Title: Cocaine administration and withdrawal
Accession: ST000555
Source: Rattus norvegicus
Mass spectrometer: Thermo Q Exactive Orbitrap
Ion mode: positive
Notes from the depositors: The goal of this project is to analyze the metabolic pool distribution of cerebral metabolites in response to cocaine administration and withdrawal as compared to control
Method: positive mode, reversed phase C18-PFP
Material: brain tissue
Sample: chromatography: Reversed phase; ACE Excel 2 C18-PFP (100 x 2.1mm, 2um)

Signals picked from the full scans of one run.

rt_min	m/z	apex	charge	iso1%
1.81	185.2	5.6e4	-	-
1.81	204.1	4.5e4	-	-
1.82	251.2	1.4e5	1	21
1.82	257.1	1.3e5	-	-
1.82	161.2	3.7e4	-	-
1.82	505.7	3.1e4	-	-
1.83	385.2	5.7e4	1	29
1.83	96.0	8.2e4	-	-
1.83	218.1	8.0e4	-	-
1.83	239.1	6.0e4	-	-
1.83	586.8	5.7e4	-	-
1.83	507.6	4.4e4	-	-
1.84	317.9	9.8e4	-	-
1.84	532.7	6.0e4	-	-
1.84	234.0	6.0e4	-	-
1.84	287.1	4.2e4	-	-
1.84	452.2	4.1e4	-	-
1.84	317.0	3.7e4	-	-
1.84	290.9	3.0e4	-	-
1.85	346.2	1.2e5	-	-
1.85	304.9	5.6e4	-	-
1.85	341.9	3.7e4	-	-
1.85	171.2	3.4e4	-	-
1.85	151.2	1.2e5	-	-
1.85	310.1	5.5e4	-	-
1.85	390.0	4.3e4	-	-
1.86	336.7	9.4e4	-	-
1.86	333.2	6.2e4	-	-
1.86	149.1	5.3e4	-	-
1.87	309.9	1.2e5	-	-
1.87	309.3	5.0e4	-	-
1.87	485.5	3.5e4	-	-
1.87	440.8	3.4e4	-	-
1.87	907.6	3.2e4	-	-
1.87	423.5	3.1e4	-	-
1.87	265.1	3.0e4	-	-
1.87	441.7	1.2e5	-	-
1.87	713.6	6.8e4	1	35
1.87	226.0	6.1e4	-	-
1.87	282.7	5.4e4	-	-
1.87	254.8	5.0e4	-	-
1.87	334.0	4.4e4	-	-
1.87	363.8	3.9e4	-	-
1.87	188.1	3.9e4	-	-
1.87	244.1	3.1e4	-	-
1.88	277.1	7.4e4	-	-
1.88	296.9	7.4e4	-	-
1.88	251.2	5.6e4	-	-
1.88	525.9	5.0e4	1	36
1.88	311.0	4.5e4	1	35
1.88	299.2	3.1e4	-	-
1.88	225.2	1.3e5	-	-
1.88	362.2	6.4e4	1	28
1.88	246.1	3.8e4	-	-
1.88	124.2	3.1e4	-	-
1.90	404.1	8.4e4	1	39
1.90	550.5	4.2e4	-	-
1.90	203.1	1.0e5	-	-
1.90	204.2	3.9e4	-	-
1.90	216.1	3.6e4	-	-
1.91	117.3	4.5e4	-	-
1.91	95.5	3.6e4	-	-
1.91	160.2	3.2e4	-	-
1.91	524.9	3.1e4	-	-
1.92	436.0	3.3e4	-	-
1.92	490.1	3.1e4	1	50
1.92	418.2	1.0e5	1	33
1.92	478.8	7.0e4	-	-
1.92	607.0	6.5e4	-	-
1.92	364.5	4.5e4	1	31
1.92	125.1	3.0e4	-	-
1.93	148.1	4.3e4	-	-
1.93	637.9	3.8e4	-	-
1.93	428.6	3.3e4	-	-
1.94	257.1	1.2e5	-	-
1.94	551.1	8.8e4	1	33
1.94	352.1	7.0e4	-	-
1.94	385.0	6.7e4	-	-
1.94	462.5	3.7e4	-	-
1.95	542.2	3.8e4	1	29
1.95	233.2	3.3e4	-	-
1.96	269.1	1.0e5	1	20
1.96	195.1	9.6e4	-	-
1.96	223.2	8.5e4	-	-
1.96	212.1	6.8e4	-	-
1.96	548.9	3.2e4	-	-
1.96	189.1	1.3e5	-	-
1.96	382.2	4.9e4	1	36
1.96	514.4	4.7e4	-	-
1.96	513.8	4.1e4	-	-
1.96	268.5	3.4e4	-	-
1.97	209.2	9.3e4	-	-
1.97	219.1	5.4e4	-	-
1.97	217.1	4.5e4	-	-
1.97	89.4	3.9e4	-	-
1.97	298.2	3.7e4	-	-
1.98	133.2	1.4e5	-	-
1.98	150.1	1.1e5	-	-
1.98	246.2	6.9e4	-	-
1.98	402.4	3.5e4	-	-
1.98	155.2	3.4e4	-	-
1.98	264.0	3.4e4	-	-
1.99	434.3	6.6e4	-	-
1.99	435.1	6.2e4	-	-
1.99	260.1	3.7e4	-	-
1.99	290.1	3.5e4	-	-
2.00	594.0	8.9e4	1	42
2.01	242.2	7.4e4	-	-
2.01	492.2	6.9e4	1	35
2.01	437.9	6.8e4	-	-
2.01	319.1	5.2e4	-	-
2.01	335.3	4.4e4	-	-
2.01	336.7	3.8e4	-	-
2.02	451.5	1.0e5	-	-
2.02	601.6	8.1e4	-	-
2.02	519.9	6.9e4	1	33
2.02	361.3	3.3e4	-	-
2.02	536.5	3.0e4	-	-
2.03	374.2	1.1e5	-	-
2.03	382.0	8.1e4	-	-
2.03	478.5	4.4e4	-	-
2.03	184.2	4.4e4	-	-
2.03	576.8	3.0e4	-	-
2.04	446.9	9.5e4	1	27
2.04	630.6	9.1e4	-	-
2.04	474.9	8.7e4	-	-
2.04	740.7	6.4e4	1	49
2.04	373.2	3.1e4	-	-
2.04	380.2	8.1e4	-	-
2.04	489.0	6.2e4	-	-
2.04	378.9	5.1e4	-	-
2.04	699.0	4.8e4	1	31
2.04	409.5	4.5e4	-	-
2.04	731.3	3.6e4	-	-
2.04	768.9	3.5e4	-	-
2.04	736.6	3.1e4	-	-
2.04	113.2	3.0e4	-	-
2.05	578.2	9.5e4	1	56
2.05	257.0	9.4e4	-	-
2.05	341.9	9.2e4	-	-
2.05	512.2	7.2e4	1	41
2.05	428.0	4.9e4	-	-
2.05	756.7	3.7e4	-	-
2.05	134.3	3.2e4	-	-
2.06	578.6	1.1e5	-	-
2.06	546.0	5.7e4	1	28
2.06	231.1	4.2e4	-	-
2.06	213.0	3.8e4	-	-
2.06	254.2	3.5e4	-	-
2.06	230.0	3.0e4	-	-
2.06	577.6	3.0e4	-	-
2.06	212.1	1.2e5	-	-
2.06	232.1	8.2e4	-	-
2.06	229.0	7.4e4	-	-
2.06	666.0	6.4e4	-	-
2.06	233.2	4.7e4	-	-
2.06	381.1	4.0e4	-	-
2.06	263.9	3.8e4	-	-
2.06	234.1	3.7e4	-	-
2.07	419.9	1.4e5	-	-
2.07	210.1	7.4e4	-	-
2.07	629.0	5.6e4	-	-
2.07	351.4	4.5e4	-	-
2.07	315.2	4.3e4	-	-
2.07	451.2	4.2e4	-	-
2.08	551.0	6.9e4	1	39
2.08	293.3	3.8e4	-	-
2.08	598.2	3.3e4	-	-
2.08	261.1	7.0e4	-	-
2.08	457.9	4.7e4	1	32
2.09	439.5	9.9e4	1	20
2.09	329.4	5.6e4	1	30
2.09	457.7	4.7e4	1	32
2.10	657.3	6.3e4	1	64
2.10	591.1	5.8e4	-	-
2.11	368.1	1.0e5	1	24
2.11	509.7	4.8e4	-	-
2.11	555.3	8.1e4	-	-
2.11	416.8	6.8e4	-	-
2.11	645.7	6.4e4	1	17
2.12	161.2	4.1e4	-	-
2.12	95.4	3.3e4	-	-
2.12	295.1	9.7e4	1	22
2.12	357.2	4.3e4	-	-
2.13	519.8	3.3e4	-	-
2.13	375.1	3.3e4	-	-
2.14	96.0	1.1e5	-	-
2.14	393.2	4.5e4	1	38
2.14	129.2	3.2e4	-	-
2.15	280.1	4.5e4	-	-
2.15	252.3	3.4e4	-	-
2.15	258.9	5.7e4	-	-
2.15	268.2	3.2e4	-	-
2.16	360.2	3.6e4	1	37
2.17	187.0	3.8e4	-	-
2.17	253.2	1.3e5	1	22
2.17	288.9	3.2e4	-	-
2.18	256.1	1.2e5	-	-
2.18	441.4	3.6e4	1	28
2.19	192.2	1.1e5	-	-
2.19	193.2	6.8e4	-	-
2.19	404.2	4.4e4	-	-
2.19	436.2	4.2e4	-	-
2.19	655.0	4.0e4	-	-
2.19	341.0	3.1e4	-	-
2.20	300.4	8.7e4	-	-
2.20	599.4	5.2e4	-	-
2.20	417.3	3.8e4	-	-
2.20	191.2	3.4e4	-	-
2.20	834.2	3.3e4	-	-
2.20	216.2	3.2e4	-	-
2.20	399.9	1.1e5	1	33
2.20	706.7	4.2e4	-	-
2.20	826.5	3.1e4	-	-
2.21	413.2	1.1e5	-	-
2.21	869.7	6.8e4	1	31
2.21	293.5	4.0e4	-	-
2.21	507.7	3.9e4	-	-
2.22	281.2	1.3e5	-	-
2.22	348.9	1.0e5	-	-
2.22	431.0	8.0e4	1	27
2.22	426.8	6.2e4	-	-
2.22	350.1	5.2e4	-	-
2.22	916.9	3.6e4	-	-
2.22	321.8	3.2e4	-	-
2.22	354.3	9.9e4	-	-
2.22	335.8	5.4e4	-	-
2.23	298.2	4.2e4	-	-
2.24	164.1	4.7e4	-	-
2.24	259.3	5.4e4	-	-
2.24	525.8	4.9e4	-	-
2.25	456.5	9.2e4	1	40
2.25	359.4	4.0e4	-	-
2.26	431.2	9.3e4	-	-
2.26	646.1	6.6e4	1	23
2.26	510.5	3.9e4	-	-
2.26	441.9	3.4e4	-	-
2.27	295.1	7.6e4	-	-
2.28	494.8	3.8e4	-	-
2.28	337.1	3.1e4	-	-
2.28	229.2	5.5e4	-	-
2.29	324.1	7.8e4	1	24
2.29	442.5	3.7e4	-	-
2.30	519.9	4.3e4	1	29
2.30	367.9	1.4e5	1	14
2.31	481.8	6.2e4	-	-
2.31	448.3	3.9e4	-	-
2.31	104.2	3.9e4	-	-
2.31	128.2	3.2e4	-	-
2.32	221.2	1.3e5	-	-
2.32	95.5	4.9e4	-	-
2.32	139.2	4.8e4	-	-
2.32	292.4	4.4e4	-	-
2.32	213.0	3.4e4	-	-
2.32	296.3	3.4e4	-	-
2.32	565.8	3.3e4	-	-
2.32	389.3	3.1e4	-	-
2.32	222.2	5.9e4	-	-
2.32	695.7	4.0e4	-	-
2.33	300.4	6.8e4	-	-
2.33	217.1	4.0e4	-	-
2.34	507.9	8.8e4	-	-
2.34	206.1	5.2e4	-	-
2.34	281.3	4.7e4	-	-
2.34	282.2	3.2e4	-	-
2.34	226.0	1.2e5	-	-
2.34	194.1	9.7e4	-	-
2.34	476.5	4.1e4	-	-
2.35	274.0	5.9e4	-	-
2.35	165.0	3.7e4	-	-
2.35	306.3	6.8e4	-	-
2.35	176.1	4.1e4	-	-
2.36	445.2	9.8e4	-	-
2.36	592.9	9.6e4	1	16
2.36	249.2	6.3e4	-	-
2.36	137.2	5.3e4	-	-
2.36	172.1	4.4e4	-	-
2.36	578.1	3.2e4	-	-
2.37	295.1	7.5e4	-	-
2.37	469.4	4.3e4	-	-
2.38	310.2	3.9e4	-	-
2.39	144.3	6.4e4	-	-
2.39	610.4	3.2e4	-	-
2.39	199.1	1.0e5	-	-
2.39	553.0	5.7e4	-	-
2.39	216.1	5.6e4	-	-
2.39	241.2	5.4e4	1	29
2.39	292.3	4.4e4	-	-
2.39	609.9	4.0e4	-	-
2.39	813.4	3.7e4	-	-
2.39	441.4	3.5e4	-	-
2.40	248.1	4.7e4	-	-
2.40	653.8	3.9e4	-	-
2.41	87.2	5.2e4	-	-
2.41	345.2	4.9e4	1	20
2.42	344.7	4.6e4	-	-
2.42	686.3	3.8e4	-	-
2.42	718.1	3.1e4	-	-
2.42	686.1	4.2e4	-	-
2.42	471.1	3.5e4	-	-
2.43	262.2	7.6e4	1	29
2.43	522.7	3.5e4	-	-
2.43	789.6	3.5e4	1	30
2.43	428.9	3.1e4	1	44
2.44	413.0	1.1e5	1	31
2.44	117.3	4.7e4	-	-
2.44	789.9	4.1e4	-	-
2.44	237.1	1.1e5	1	18
2.44	626.6	8.2e4	1	51
2.44	813.9	6.9e4	-	-
2.44	976.3	6.2e4	-	-
2.44	283.2	5.2e4	-	-
2.44	375.2	4.9e4	-	-
2.44	841.4	3.3e4	-	-
2.44	305.3	3.2e4	-	-
2.44	462.7	3.1e4	-	-
2.45	160.1	1.4e5	-	-
2.45	224.1	4.2e4	-	-
2.45	697.8	3.8e4	-	-
2.45	616.4	3.0e4	-	-
2.46	207.2	8.7e4	-	-
2.46	564.8	3.1e4	1	53
2.46	670.5	4.9e4	-	-
2.46	794.4	4.8e4	-	-
2.46	503.1	4.7e4	-	-
2.46	651.8	3.7e4	-	-
2.47	596.4	1.3e5	-	-
2.47	545.4	6.8e4	-	-
2.47	482.5	6.2e4	-	-
2.47	477.1	5.6e4	1	32
2.47	642.9	5.4e4	-	-
2.47	572.5	5.3e4	-	-
2.47	436.6	4.3e4	-	-
2.47	354.2	3.2e4	-	-
2.48	494.8	4.9e4	-	-
2.48	457.4	9.5e4	-	-
2.48	761.4	8.6e4	1	23
2.48	571.9	6.7e4	-	-
2.48	425.9	6.3e4	1	38
2.48	659.3	5.4e4	1	65
2.48	218.1	4.5e4	-	-
2.48	495.4	4.2e4	1	53
2.49	440.6	1.3e5	-	-
2.49	329.1	4.6e4	-	-
2.49	491.0	4.3e4	1	44
2.49	820.2	3.0e4	-	-
2.50	649.8	6.3e4	-	-
2.50	327.6	4.4e4	-	-
2.50	487.8	4.1e4	-	-
2.50	436.3	1.1e5	-	-
2.50	653.1	8.8e4	-	-
2.50	458.2	4.3e4	-	-
2.50	488.6	3.9e4	-	-
2.51	435.8	1.2e5	-	-
2.51	481.1	3.9e4	-	-
2.51	179.1	5.7e4	-	-
2.51	487.1	5.6e4	-	-
2.51	746.8	4.5e4	-	-
2.51	983.9	4.1e4	-	-
2.51	542.0	3.5e4	-	-
2.52	983.2	4.2e4	-	-
2.52	622.2	3.3e4	-	-
2.53	295.3	4.5e4	-	-
2.53	660.8	3.3e4	-	-
2.53	819.7	3.0e4	-	-
2.53	598.5	9.5e4	-	-
2.53	402.5	6.9e4	1	41
2.53	797.4	6.5e4	1	30
2.53	569.4	4.0e4	-	-
2.53	639.7	3.5e4	-	-
2.54	361.1	1.1e5	-	-
2.54	258.0	9.6e4	-	-
2.54	300.1	7.3e4	-	-
2.54	414.1	7.2e4	-	-
2.54	442.3	6.8e4	-	-
2.54	433.5	6.7e4	-	-
2.54	192.2	6.5e4	-	-
2.54	390.1	6.3e4	-	-
2.54	446.9	6.0e4	-	-
2.54	558.4	5.9e4	-	-
2.54	254.1	5.7e4	-	-
2.54	365.3	5.1e4	-	-
2.54	286.0	4.8e4	-	-
2.54	446.0	4.6e4	-	-
2.54	259.1	4.2e4	-	-
2.54	357.3	4.1e4	-	-
2.54	449.3	4.1e4	-	-
2.54	432.8	4.1e4	-	-
2.54	381.2	4.1e4	-	-
2.54	449.9	3.9e4	-	-
2.54	299.2	3.7e4	-	-
2.54	434.6	3.4e4	-	-
2.54	284.3	3.3e4	-	-
2.54	379.1	3.2e4	-	-
2.54	556.1	3.2e4	-	-
2.54	797.1	3.1e4	-	-
2.54	654.5	3.0e4	-	-
2.55	151.2	1.4e5	-	-
2.55	167.2	1.3e5	-	-
2.55	357.9	1.1e5	-	-
